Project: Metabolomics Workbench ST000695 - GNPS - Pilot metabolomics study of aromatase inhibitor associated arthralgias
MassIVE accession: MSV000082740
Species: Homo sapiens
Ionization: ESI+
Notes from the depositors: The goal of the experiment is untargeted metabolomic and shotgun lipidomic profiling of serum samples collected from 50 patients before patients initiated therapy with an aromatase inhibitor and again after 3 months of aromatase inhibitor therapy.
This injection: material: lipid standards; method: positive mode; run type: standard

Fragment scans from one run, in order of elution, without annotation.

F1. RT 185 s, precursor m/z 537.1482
371.0993 [100.0]
355.0702 [90.5]
266.9973 [22.2]
281.0500 [21.5]
223.0635 [20.4]
207.0395 [9.6]
285.0087 [5.5]
519.1226 [5.4]
341.0172 [5.0]
195.0358 [4.2]
268.9785 [3.6]
297.0827 [3.5]
73.0480 [3.2]
429.0920 [3.1]
416.9672 [3.1]
297.0966 [2.3]
457.3483 [2.2]
432.8860 [1.8]

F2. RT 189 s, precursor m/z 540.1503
400.9824 [100.0]
489.0571 [86.3]
522.3988 [85.6]
415.0255 [84.3]
523.4167 [64.3]
523.0966 [44.6]
505.0853 [40.3]
372.9714 [36.2]
133.0898 [28.8]
477.8579 [27.3]
415.0510 [25.4]
195.0280 [25.1]
401.0146 [21.9]
281.0522 [20.9]
499.2801 [20.9]
489.0274 [20.7]
341.0102 [20.2]
207.0343 [18.0]

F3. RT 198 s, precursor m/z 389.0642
195.0358 [100.0]
116.9681 [25.7]
371.0536 [16.8]
389.0632 [6.1]
134.9778 [4.0]
152.9873 [1.9]
329.0056 [1.3]

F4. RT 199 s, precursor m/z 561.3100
217.0174 [100.0]
561.3118 [41.0]
367.2798 [10.4]
443.2722 [3.6]
367.2142 [1.5]
195.0330 [1.1]

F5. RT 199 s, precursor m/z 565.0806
371.0532 [100.0]
195.0358 [21.9]
329.0068 [13.7]
565.0836 [10.1]
310.9972 [4.7]
116.9690 [2.7]
268.9557 [2.2]
353.0437 [1.9]
369.8680 [1.4]

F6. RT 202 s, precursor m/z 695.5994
351.3085 [100.0]
695.6010 [32.9]
580.5358 [22.8]
350.3088 [2.2]
598.4800 [1.3]

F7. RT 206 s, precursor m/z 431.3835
237.0825 [100.0]
431.3854 [68.6]
195.0361 [67.4]
116.9696 [17.3]
244.1921 [10.2]
228.1975 [7.1]
312.2970 [6.5]
343.0136 [5.1]
244.2534 [4.0]
193.1629 [3.7]
175.1470 [3.5]
163.1510 [3.5]
326.9642 [3.2]
414.2999 [3.1]
226.1843 [2.7]
319.0596 [2.5]
198.1851 [2.4]
415.0370 [2.1]

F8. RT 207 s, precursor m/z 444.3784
444.3803 [100.0]
59.0624 [55.4]
427.3029 [11.7]
310.2137 [9.1]
399.2485 [6.3]
315.1769 [5.0]
311.2927 [4.0]
427.3671 [3.9]
328.2290 [3.7]
309.2109 [3.6]
384.2426 [3.2]
409.2725 [2.9]
100.1120 [2.2]
347.3196 [2.1]
427.1228 [2.1]
59.0867 [2.0]
235.9723 [2.0]
151.0965 [1.8]

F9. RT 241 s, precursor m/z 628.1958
371.1015 [100.0]
355.0703 [95.5]
628.1933 [46.5]
445.1198 [28.6]
223.0638 [26.0]
281.0512 [18.2]
341.0178 [16.9]
266.9989 [16.0]
429.0883 [15.6]
297.0828 [8.6]
593.1554 [7.3]
611.1660 [5.1]
207.0322 [4.2]
285.0097 [3.3]
241.0737 [3.1]
299.0609 [2.6]
73.0485 [2.4]
389.1106 [2.3]

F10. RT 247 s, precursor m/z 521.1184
223.0648 [100.0]
281.0528 [93.6]
521.1187 [88.0]
195.0358 [75.1]
207.0316 [43.8]
297.0787 [26.2]
225.0429 [24.4]
299.0599 [19.3]
430.0837 [16.8]
209.0150 [11.7]
503.1147 [9.1]
398.8965 [8.1]
116.9688 [4.4]

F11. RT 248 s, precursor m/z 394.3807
59.0624 [100.0]
293.0034 [35.6]
232.9832 [35.0]
195.1219 [30.4]
377.2698 [21.5]
377.3335 [14.5]
149.0237 [14.3]
150.0267 [9.2]
377.3151 [8.2]
89.0579 [7.4]
133.0895 [7.3]
376.2828 [5.7]
281.1684 [4.9]
152.0338 [4.8]
146.8683 [4.7]
250.9953 [4.6]
377.3014 [3.8]
151.0310 [3.6]

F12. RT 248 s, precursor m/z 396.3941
59.0632 [100.0]
149.0239 [76.1]
379.2134 [37.9]
396.3932 [36.5]
261.1495 [17.0]
101.0594 [14.2]
379.2454 [8.7]
249.0760 [7.0]
361.2372 [6.5]
113.1353 [6.0]
379.1890 [4.5]
319.3017 [4.1]
71.0857 [4.0]
57.0718 [3.9]
361.1924 [3.6]
336.1761 [3.5]
55.0581 [2.6]
73.0620 [2.3]

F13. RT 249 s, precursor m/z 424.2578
182.9784 [100.0]
407.2341 [78.5]
164.9659 [69.8]
136.9719 [58.6]
424.2623 [47.2]
407.3358 [41.2]
239.1483 [35.8]
295.1111 [27.0]
149.0211 [15.8]
108.9778 [12.8]
230.2519 [6.3]
57.0713 [6.2]
101.0628 [5.4]
379.2123 [4.8]
295.1038 [4.0]
133.0869 [3.8]
71.0873 [3.5]
407.2035 [3.3]

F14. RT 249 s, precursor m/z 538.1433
281.0504 [100.0]
223.0636 [68.8]
207.0327 [30.6]
521.1167 [29.0]
538.1427 [27.6]
299.0627 [26.1]
297.0841 [19.9]
431.0706 [14.2]
225.0426 [12.3]
503.1132 [10.3]
326.9705 [9.7]
503.0967 [9.0]
415.0435 [4.8]
265.0087 [3.7]
341.0152 [3.2]
415.0309 [3.1]
265.0209 [3.0]
267.0078 [2.8]

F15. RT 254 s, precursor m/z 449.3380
449.3363 [100.0]
59.0624 [79.9]
195.0349 [4.1]
369.3013 [4.0]
310.9937 [3.1]
431.0214 [2.9]
389.3391 [2.8]
350.3263 [2.6]
312.1545 [2.5]
254.9981 [2.2]
389.1483 [2.1]
368.3445 [2.0]
333.9090 [1.9]
328.9912 [1.9]
321.0630 [1.9]
293.0069 [1.8]
387.0561 [1.4]
304.8790 [1.2]

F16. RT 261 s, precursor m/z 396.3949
59.0626 [100.0]
149.0235 [49.4]
396.3944 [35.9]
379.2133 [22.4]
101.0610 [8.7]
261.1494 [7.3]
249.0756 [6.1]
379.3032 [4.3]
113.1304 [2.7]
55.0569 [2.1]
71.0870 [2.0]
57.0728 [1.5]
379.3590 [1.3]
119.0697 [1.3]

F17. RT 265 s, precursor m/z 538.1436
223.0634 [100.0]
281.0508 [68.9]
521.1174 [36.4]
207.0320 [32.8]
299.0611 [27.3]
538.1430 [25.6]
225.0425 [13.8]
297.0822 [9.7]
503.1048 [8.7]
415.0360 [3.8]
209.0117 [3.5]
191.0007 [1.8]
431.0657 [1.8]
326.9663 [1.8]
265.0198 [1.2]

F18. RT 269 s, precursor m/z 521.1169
281.0512 [100.0]
223.0631 [85.4]
207.0312 [39.7]
299.0601 [34.7]
521.1160 [29.8]
225.0408 [22.8]
297.0825 [15.3]
195.0364 [12.6]
503.1017 [10.3]
326.8746 [5.5]
209.0111 [5.3]
415.0372 [5.0]
503.1242 [4.5]
59.0638 [2.8]
396.9367 [2.4]
356.8709 [2.3]
344.8981 [2.3]
265.0293 [2.0]

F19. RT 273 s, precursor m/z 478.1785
371.1009 [100.0]
355.0695 [69.8]
281.0509 [62.0]
297.0825 [31.8]
478.1787 [25.5]
223.0632 [24.3]
266.9988 [21.2]
221.0835 [17.3]
207.0316 [13.3]
299.0616 [8.9]
225.0428 [5.8]
265.0194 [4.0]
285.0109 [3.9]
73.0482 [3.7]
239.0949 [3.4]
461.1522 [3.0]
268.9787 [2.3]
248.9867 [1.3]

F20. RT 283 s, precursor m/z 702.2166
702.2117 [100.0]
355.0695 [55.5]
371.1004 [54.5]
445.1180 [36.1]
429.0896 [30.4]
341.0179 [19.3]
223.0634 [11.6]
281.0537 [11.0]
667.1722 [9.8]
266.9999 [9.2]
297.0833 [8.5]
651.1479 [3.1]
359.0289 [2.9]
519.1340 [2.4]
268.9754 [2.3]
315.0888 [1.8]
299.0546 [1.8]
685.1718 [1.4]

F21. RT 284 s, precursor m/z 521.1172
281.0513 [100.0]
223.0632 [59.8]
521.1145 [56.0]
503.1070 [35.6]
299.0601 [28.3]
207.0318 [27.6]
400.9874 [14.1]
225.0393 [12.5]
297.0842 [12.4]
195.0360 [8.0]
341.0179 [7.2]
147.0656 [5.4]
326.9708 [5.3]
415.0340 [4.9]
209.0108 [3.5]
221.0891 [3.4]
265.0293 [2.8]
149.0443 [2.8]

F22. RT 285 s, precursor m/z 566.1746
566.1771 [100.0]
503.1003 [15.4]
281.0533 [11.0]
521.1183 [5.5]
357.0520 [3.6]
415.0354 [3.3]
371.0573 [2.8]
372.0566 [2.3]
470.1299 [2.3]
147.0630 [2.3]
299.0638 [2.2]
207.0302 [1.9]
503.1248 [1.8]
431.0941 [1.7]
341.0075 [1.5]
149.0404 [1.3]
225.0350 [1.2]
195.0404 [1.1]

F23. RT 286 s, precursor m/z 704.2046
704.2098 [100.0]
447.1194 [23.4]
357.0682 [23.4]
373.0997 [22.4]
431.0850 [20.6]
355.0704 [20.0]
371.1019 [18.8]
356.0715 [12.0]
372.1032 [10.9]
341.0171 [10.8]
669.1758 [10.4]
343.0162 [9.8]
429.0877 [9.0]
446.1171 [8.4]
445.1200 [8.4]
223.0651 [6.4]
299.0780 [5.8]
281.0492 [5.6]

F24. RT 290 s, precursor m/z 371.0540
371.0580 [100.0]
195.0358 [82.2]
355.0596 [53.9]
116.9663 [45.5]
59.0627 [40.2]
232.9894 [37.4]
281.0551 [32.9]
251.0039 [23.3]
355.0802 [13.9]
268.2635 [13.4]
259.1969 [11.8]
147.0658 [8.9]
329.0051 [8.9]
293.0020 [4.2]
73.0481 [2.1]

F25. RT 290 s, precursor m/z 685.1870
401.9825 [100.0]
624.8027 [55.4]
429.0928 [38.3]
281.0592 [27.9]
341.0034 [20.5]
223.0596 [8.3]

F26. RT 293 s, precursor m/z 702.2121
702.2141 [100.0]
355.0702 [72.3]
371.1018 [68.2]
429.0887 [48.0]
445.1201 [47.8]
341.0182 [27.7]
281.0511 [18.2]
223.0633 [15.3]
667.1769 [14.2]
297.0824 [11.3]
266.9986 [10.0]
359.0287 [4.4]
519.1385 [4.0]
299.0621 [3.2]
315.0926 [3.1]
207.0322 [3.0]
285.0094 [2.7]
685.1859 [2.6]

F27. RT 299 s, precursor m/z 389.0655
195.0354 [100.0]
116.9678 [23.2]
371.0534 [21.0]
389.0657 [6.6]
134.9787 [3.7]
152.9883 [1.6]
329.0085 [1.6]

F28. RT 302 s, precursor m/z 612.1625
355.0702 [100.0]
281.0513 [80.8]
612.1635 [76.5]
371.1010 [42.1]
297.0823 [40.9]
299.0618 [26.1]
223.0633 [23.0]
595.1368 [19.0]
266.9987 [11.1]
207.0324 [7.8]
373.0798 [7.1]
225.0427 [3.7]
285.0097 [2.6]
505.0854 [1.9]
265.0195 [1.6]
73.0478 [1.3]
400.9843 [1.2]
268.9777 [1.1]

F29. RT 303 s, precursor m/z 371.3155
195.0358 [100.0]
59.0621 [91.9]
268.2622 [60.8]
116.9679 [56.8]
129.0548 [48.6]
354.3762 [43.8]
354.3296 [33.9]
329.0047 [31.3]
232.9857 [29.2]
311.0172 [25.8]
268.9488 [22.8]
101.0629 [14.7]
329.0246 [13.6]
227.1731 [13.6]
292.8827 [12.8]
147.0671 [11.4]
310.9973 [11.2]
184.8555 [10.2]

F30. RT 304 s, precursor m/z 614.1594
614.1616 [100.0]
357.0695 [76.4]
195.0357 [69.7]
281.0513 [47.8]
355.0719 [47.5]
283.0466 [40.0]
597.1357 [35.0]
373.1018 [34.0]
356.0712 [32.7]
297.0811 [26.1]
282.0497 [24.2]
299.0853 [23.5]
299.0692 [22.6]
223.0647 [20.3]
371.0964 [13.6]
196.0378 [13.4]
298.0829 [11.8]
301.0577 [10.9]
